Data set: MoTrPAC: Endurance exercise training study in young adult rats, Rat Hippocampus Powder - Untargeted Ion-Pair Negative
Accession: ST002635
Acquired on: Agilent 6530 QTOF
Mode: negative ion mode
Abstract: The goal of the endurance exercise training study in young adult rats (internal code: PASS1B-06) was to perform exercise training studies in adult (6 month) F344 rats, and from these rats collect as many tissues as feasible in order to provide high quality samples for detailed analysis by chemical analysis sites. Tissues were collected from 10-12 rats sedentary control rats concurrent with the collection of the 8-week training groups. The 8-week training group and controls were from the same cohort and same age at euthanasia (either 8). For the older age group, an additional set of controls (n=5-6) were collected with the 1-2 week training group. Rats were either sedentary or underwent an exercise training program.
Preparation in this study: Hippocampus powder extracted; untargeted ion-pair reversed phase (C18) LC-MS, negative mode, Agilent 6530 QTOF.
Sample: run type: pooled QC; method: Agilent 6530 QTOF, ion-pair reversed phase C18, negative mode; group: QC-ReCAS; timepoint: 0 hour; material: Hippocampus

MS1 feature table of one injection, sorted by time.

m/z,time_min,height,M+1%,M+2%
1052.943,8.61,5.8e2,-,-
685.965,8.65,6.2e2,-,-
587.002,8.68,8.4e2,-,-
505.000,8.70,7.0e2,-,-
422.997,8.70,6.9e2,-,-
463.012,8.76,6.6e2,-,-
589.977,8.76,5.8e2,-,-
669.002,8.76,5.7e2,-,-
507.972,8.80,5.9e2,-,-
656.830,9.00,7.8e2,-,-
847.047,9.01,1.1e3,-,-
841.031,9.01,9.8e2,-,-
677.091,9.03,2.4e3,-,-
657.109,9.03,2.2e3,-,-
734.069,9.03,1.6e3,-,-
940.199,9.03,1.0e3,-,-
962.187,9.03,1.0e3,-,-
984.164,9.03,9.0e2,-,-
1002.170,9.05,1.8e3,55,36
978.978,9.05,1.1e3,-,-
802.313,9.05,8.9e2,48,-
669.062,9.05,8.9e2,-,-
1025.151,9.05,6.8e2,-,-
951.194,9.05,6.3e2,-,-
59.014,9.06,1.1e3,-,-
689.044,9.06,1.1e3,-,-
939.203,9.06,7.1e2,-,-
763.073,9.06,6.6e2,-,-
756.051,9.08,1.6e3,-,-
671.075,9.08,1.4e3,-,-
845.360,9.08,1.1e3,-,-
932.023,9.08,1.0e3,-,-
996.164,9.08,9.2e2,-,-
961.191,9.08,8.5e2,80,-
1010.978,9.08,6.9e2,-,-
926.009,9.08,6.8e2,-,-
1017.001,9.08,6.1e2,-,-
667.066,9.10,1.6e3,-,-
1166.274,9.10,9.1e2,-,-
826.107,9.10,8.1e2,-,-
616.145,9.10,5.8e2,-,-
740.087,9.11,2.2e3,43,29
733.051,9.11,1.3e3,-,-
1188.259,9.11,1.3e3,-,-
1024.153,9.11,8.7e2,-,-
728.156,9.11,8.4e2,-,-
661.125,9.11,7.3e2,-,-
733.097,9.11,6.8e2,-,-
576.106,9.13,1.3e3,-,-
755.032,9.13,6.6e2,-,-
731.103,9.13,5.5e2,-,-
817.162,9.15,1.9e3,26,-
762.068,9.15,1.8e3,-,-
651.112,9.20,1.1e3,-,-
982.007,9.20,5.9e2,-,-
844.162,9.21,2.3e3,31,-
822.180,9.21,1.8e3,37,30
866.142,9.21,1.6e3,36,-
734.141,9.21,1.2e3,-,-
888.124,9.21,7.2e2,-,-
1055.194,9.21,7.0e2,-,-
910.107,9.23,5.9e2,-,-
862.150,9.25,1.2e3,-,-
714.113,9.26,1.5e3,-,-
536.068,9.26,1.4e3,-,-
718.150,9.26,5.6e2,-,-
846.160,9.30,9.8e2,-,-
868.140,9.30,6.5e2,-,-
720.099,9.31,5.9e2,-,-
698.116,9.33,1.6e3,-,-
626.050,9.33,6.6e2,-,-
798.064,9.35,2.2e3,-,-
820.045,9.35,1.8e3,-,-
841.962,9.35,1.4e3,-,-
926.936,9.35,1.0e3,-,-
883.239,9.35,9.8e2,-,-
956.073,9.35,9.7e2,-,-
934.090,9.35,9.0e2,-,-
1170.119,9.35,7.0e2,-,-
756.987,9.36,1.9e3,24,-
1155.089,9.36,1.3e3,-,-
1192.101,9.36,1.2e3,-,-
1191.034,9.36,1.2e3,-,-
665.991,9.36,8.8e2,-,-
1177.192,9.36,8.5e2,-,-
1169.052,9.36,7.1e2,-,-
912.113,9.36,7.0e2,-,-
1177.071,9.36,6.8e2,-,-
1051.942,9.36,5.7e2,-,-
622.070,9.38,1.6e3,-,-
839.090,9.38,1.5e3,-,-
735.016,9.38,1.4e3,-,-
663.015,9.38,1.3e3,-,-
861.072,9.38,1.1e3,-,-
953.135,9.38,9.7e2,-,-
644.020,9.38,8.2e2,-,-
1184.586,9.38,8.0e2,-,-
728.999,9.38,7.4e2,-,-
748.016,9.38,5.9e2,-,-
704.041,9.40,1.8e3,-,-
